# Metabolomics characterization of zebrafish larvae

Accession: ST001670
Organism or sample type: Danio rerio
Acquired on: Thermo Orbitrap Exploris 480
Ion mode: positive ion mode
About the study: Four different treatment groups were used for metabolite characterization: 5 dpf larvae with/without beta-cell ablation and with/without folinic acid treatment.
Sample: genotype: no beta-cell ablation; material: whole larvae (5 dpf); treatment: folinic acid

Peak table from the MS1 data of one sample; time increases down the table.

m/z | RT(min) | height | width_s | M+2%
174.149 | 5.36 | 6.8e4 | 7 | -
202.144 | 5.37 | 1.5e5 | 20 | -
137.051 | 5.38 | 3.7e5 | 16 | -
236.090 | 5.38 | 2.5e5 | 25 | -
114.091 | 5.38 | 1.1e5 | 19 | -
263.142 | 5.39 | 2.3e5 | 18 | -
858.596 | 5.41 | 2.3e5 | 57 | -
193.060 | 5.41 | 8.5e4 | 22 | -
237.075 | 5.42 | 5.6e5 | 24 | -
297.103 | 5.42 | 5.5e5 | 22 | -
137.053 | 5.42 | 1.4e5 | 7 | -
334.055 | 5.42 | 1.3e5 | 20 | -
650.897 | 5.42 | 7.3e4 | 7 | -
672.408 | 5.42 | 7.0e4 | 5 | -
104.107 | 5.43 | 7.2e4 | 16 | -
310.078 | 5.44 | 7.1e4 | 12 | -
86.840 | 5.45 | 6.8e5 | 40 | -
533.185 | 5.45 | 3.8e5 | 15 | -
184.073 | 5.45 | 1.6e5 | 26 | -
288.142 | 5.45 | 1.5e5 | 24 | -
92.286 | 5.45 | 1.4e5 | 4 | -
814.537 | 5.45 | 1.3e5 | 36 | -
555.167 | 5.45 | 1.3e5 | 19 | -
78.287 | 5.45 | 1.2e5 | 5 | -
374.132 | 5.45 | 1.1e5 | 14 | -
797.588 | 5.45 | 1.1e5 | 15 | -
86.952 | 5.45 | 1.0e5 | 24 | -
195.141 | 5.45 | 8.9e4 | 35 | -
831.522 | 5.45 | 7.5e4 | 4 | -
198.155 | 5.46 | 9.7e4 | 24 | -
632.473 | 5.46 | 8.4e4 | 44 | -
816.593 | 5.46 | 7.9e4 | 14 | -
89.842 | 5.46 | 7.3e4 | 5 | -
802.535 | 5.47 | 2.3e5 | 55 | -
236.065 | 5.48 | 2.1e5 | 22 | -
372.116 | 5.48 | 1.5e5 | 12 | -
170.129 | 5.48 | 6.9e4 | 81 | -
276.050 | 5.50 | 3.6e5 | 24 | -
768.552 | 5.50 | 1.8e5 | 49 | -
258.059 | 5.50 | 1.6e5 | 18 | -
260.161 | 5.50 | 1.1e5 | 14 | -
300.095 | 5.50 | 1.1e5 | 8 | -
277.104 | 5.51 | 1.1e5 | 22 | -
545.385 | 5.51 | 1.0e5 | 11 | -
236.058 | 5.51 | 1.0e5 | 8 | -
781.485 | 5.51 | 1.0e5 | 7 | -
867.625 | 5.51 | 1.0e5 | 16 | -
650.395 | 5.51 | 9.6e4 | 16 | -
92.286 | 5.51 | 8.8e4 | 9 | -
221.080 | 5.51 | 8.3e4 | 24 | -
498.165 | 5.51 | 7.6e4 | 21 | -
84.062 | 5.51 | 7.4e4 | 19 | -
459.148 | 5.52 | 1.3e5 | 16 | -
839.608 | 5.52 | 1.2e5 | 41 | -
494.351 | 5.52 | 6.4e4 | 5 | -
476.183 | 5.53 | 3.9e5 | 20 | -
86.727 | 5.53 | 3.0e5 | 37 | -
780.629 | 5.53 | 2.3e5 | 26 | -
716.523 | 5.53 | 1.4e5 | 40 | -
692.523 | 5.53 | 1.3e5 | 24 | -
781.463 | 5.53 | 1.2e5 | 19 | -
196.083 | 5.53 | 1.0e5 | 14 | -
115.070 | 5.53 | 6.5e4 | 22 | -
238.068 | 5.55 | 2.3e5 | 9 | -
238.123 | 5.55 | 1.6e5 | 10 | -
497.162 | 5.56 | 2.7e5 | 22 | -
193.091 | 5.56 | 2.6e5 | 20 | -
237.123 | 5.56 | 1.1e5 | 4 | -
124.087 | 5.56 | 7.0e4 | 13 | -
188.092 | 5.58 | 2.3e5 | 22 | -
781.651 | 5.58 | 1.2e5 | 25 | -
283.123 | 5.60 | 4.2e5 | 25 | -
238.114 | 5.60 | 3.9e5 | 22 | -
238.118 | 5.60 | 2.1e5 | 24 | -
218.067 | 5.60 | 1.8e5 | 22 | -
241.101 | 5.60 | 1.1e5 | 20 | -
301.212 | 5.60 | 8.5e4 | 30 | -
477.185 | 5.60 | 7.6e4 | 5 | -
193.086 | 5.60 | 7.4e4 | 18 | -
257.114 | 5.61 | 1.5e5 | 24 | -
351.153 | 5.61 | 1.2e5 | 17 | -
772.528 | 5.61 | 7.2e4 | 14 | -
256.104 | 5.61 | 6.7e4 | 13 | -
92.510 | 5.62 | 1.2e5 | 18 | -
268.104 | 5.63 | 5.3e5 | 30 | -
278.106 | 5.63 | 4.5e5 | 24 | -
401.143 | 5.63 | 3.2e5 | 15 | -
273.121 | 5.63 | 2.5e5 | 23 | -
838.606 | 5.63 | 2.3e5 | 37 | -
780.481 | 5.63 | 2.2e5 | 32 | -
79.029 | 5.63 | 1.4e5 | 44 | -
720.523 | 5.63 | 1.4e5 | 11 | -
816.591 | 5.63 | 1.1e5 | 18 | -
89.842 | 5.63 | 1.1e5 | 5 | -
178.072 | 5.63 | 9.4e4 | 22 | -
853.607 | 5.63 | 9.1e4 | 31 | -
530.380 | 5.63 | 8.7e4 | 12 | -
897.634 | 5.63 | 7.5e4 | 7 | -
267.135 | 5.63 | 6.9e4 | 6 | -
302.207 | 5.64 | 2.8e5 | 16 | -
84.062 | 5.64 | 8.4e4 | 9 | -
194.104 | 5.64 | 7.2e4 | 22 | -
676.500 | 5.65 | 1.1e5 | 23 | -
761.585 | 5.65 | 1.1e5 | 41 | -
283.151 | 5.66 | 7.8e4 | 23 | -
717.527 | 5.66 | 6.4e4 | 12 | -
796.580 | 5.68 | 1.5e5 | 48 | -
303.211 | 5.68 | 6.4e4 | 5 | -
174.059 | 5.69 | 1.9e5 | 26 | -
195.075 | 5.69 | 1.1e5 | 15 | -
836.606 | 5.69 | 8.4e4 | 32 | -
82.053 | 5.70 | 6.7e5 | 6 | -
776.521 | 5.71 | 7.8e4 | 32 | -
690.514 | 5.71 | 7.1e4 | 18 | -
545.887 | 5.71 | 6.8e4 | 10 | -
780.460 | 5.72 | 2.6e5 | 37 | -
874.595 | 5.72 | 1.7e5 | 33 | -
479.345 | 5.72 | 1.2e5 | 26 | -
662.484 | 5.72 | 1.2e5 | 24 | -
86.953 | 5.72 | 1.2e5 | 9 | -
84.062 | 5.72 | 9.9e4 | 9 | -
716.563 | 5.72 | 9.4e4 | 3 | -
769.557 | 5.72 | 8.7e4 | 8 | -
486.353 | 5.72 | 8.2e4 | 20 | -
174.065 | 5.72 | 7.8e4 | 22 | -
693.527 | 5.72 | 7.2e4 | 9 | -
84.947 | 5.72 | 6.6e4 | 8 | -
87.064 | 5.72 | 6.4e4 | 33 | -
240.080 | 5.73 | 6.7e5 | 32 | -
822.598 | 5.73 | 5.5e5 | 54 | -
718.538 | 5.73 | 3.5e5 | 29 | -
778.573 | 5.73 | 3.2e5 | 49 | -
296.147 | 5.73 | 3.1e5 | 18 | -
89.618 | 5.73 | 2.6e5 | 23 | -
791.540 | 5.73 | 1.4e5 | 37 | -
92.510 | 5.73 | 1.3e5 | 16 | -
89.843 | 5.73 | 1.3e5 | 7 | -
530.381 | 5.73 | 1.3e5 | 2 | -
508.366 | 5.73 | 9.6e4 | 26 | -
296.169 | 5.73 | 9.0e4 | 8 | -
516.364 | 5.73 | 8.1e4 | 5 | -
853.607 | 5.73 | 8.0e4 | 5 | -
78.287 | 5.73 | 7.4e4 | 11 | -
574.431 | 5.73 | 6.9e4 | 12 | -
165.054 | 5.74 | 2.5e5 | 25 | -
806.443 | 5.74 | 8.6e4 | 8 | -
494.350 | 5.74 | 6.5e4 | 14 | -
719.542 | 5.77 | 1.5e5 | 35 | -
545.385 | 5.78 | 9.4e4 | 13 | -
164.047 | 5.78 | 8.3e4 | 5 | -
854.567 | 5.78 | 7.6e4 | 14 | -
121.076 | 5.78 | 7.5e4 | 14 | -
167.076 | 5.79 | 1.1e5 | 26 | -
523.873 | 5.79 | 8.7e4 | 32 | -
111.092 | 5.79 | 7.9e4 | 21 | -
751.541 | 5.79 | 6.5e4 | 14 | -
295.165 | 5.80 | 2.3e5 | 16 | -
86.096 | 5.80 | 7.9e4 | 18 | -
104.107 | 5.82 | 8.5e4 | 33 | -
720.524 | 5.82 | 8.0e4 | 14 | -
92.622 | 5.82 | 7.4e4 | 29 | -
82.053 | 5.83 | 6.0e5 | 4 | -
189.070 | 5.83 | 1.2e5 | 16 | -
78.176 | 5.83 | 1.1e5 | 5 | -
175.144 | 5.83 | 7.9e4 | 11 | -
327.106 | 5.83 | 7.3e4 | 28 | -
823.603 | 5.87 | 2.5e5 | 39 | -
875.599 | 5.88 | 7.9e4 | 39 | -
813.685 | 5.88 | 7.3e4 | 31 | -
210.049 | 5.90 | 1.0e5 | 20 | -
772.584 | 5.90 | 8.7e4 | 21 | -
153.102 | 5.90 | 7.7e4 | 14 | -
787.669 | 5.90 | 7.0e4 | 38 | -
890.639 | 5.90 | 6.4e4 | 18 | -
186.039 | 5.91 | 2.6e5 | 34 | -
750.537 | 5.91 | 1.8e5 | 43 | -
767.535 | 5.91 | 9.5e4 | 41 | -
82.400 | 5.91 | 8.7e4 | 15 | -
127.087 | 5.92 | 1.8e5 | 10 | -
89.843 | 5.95 | 1.4e5 | 12 | -
238.057 | 5.96 | 4.4e5 | 12 | -
171.113 | 5.96 | 3.8e5 | 12 | -
80.037 | 5.96 | 1.9e5 | 67 | -
718.595 | 5.97 | 1.8e5 | 12 | -
224.041 | 5.97 | 1.0e5 | 11 | -
294.155 | 5.97 | 8.6e4 | 41 | -
92.510 | 5.98 | 1.3e5 | 6 | -
720.556 | 5.99 | 7.2e4 | 24 | -
853.608 | 6.00 | 7.6e4 | 26 | -
794.566 | 6.01 | 6.9e5 | 68 | -
744.554 | 6.01 | 4.4e5 | 32 | 29
717.592 | 6.01 | 3.9e5 | 12 | -
766.574 | 6.01 | 3.6e5 | 35 | 10
779.576 | 6.01 | 1.7e5 | 50 | -
896.631 | 6.01 | 1.1e5 | 22 | -
771.573 | 6.01 | 6.8e4 | 29 | -
864.622 | 6.03 | 4.9e5 | 21 | 35
792.589 | 6.03 | 4.1e5 | 31 | -
748.527 | 6.03 | 3.7e5 | 40 | -
790.536 | 6.03 | 3.0e5 | 44 | -
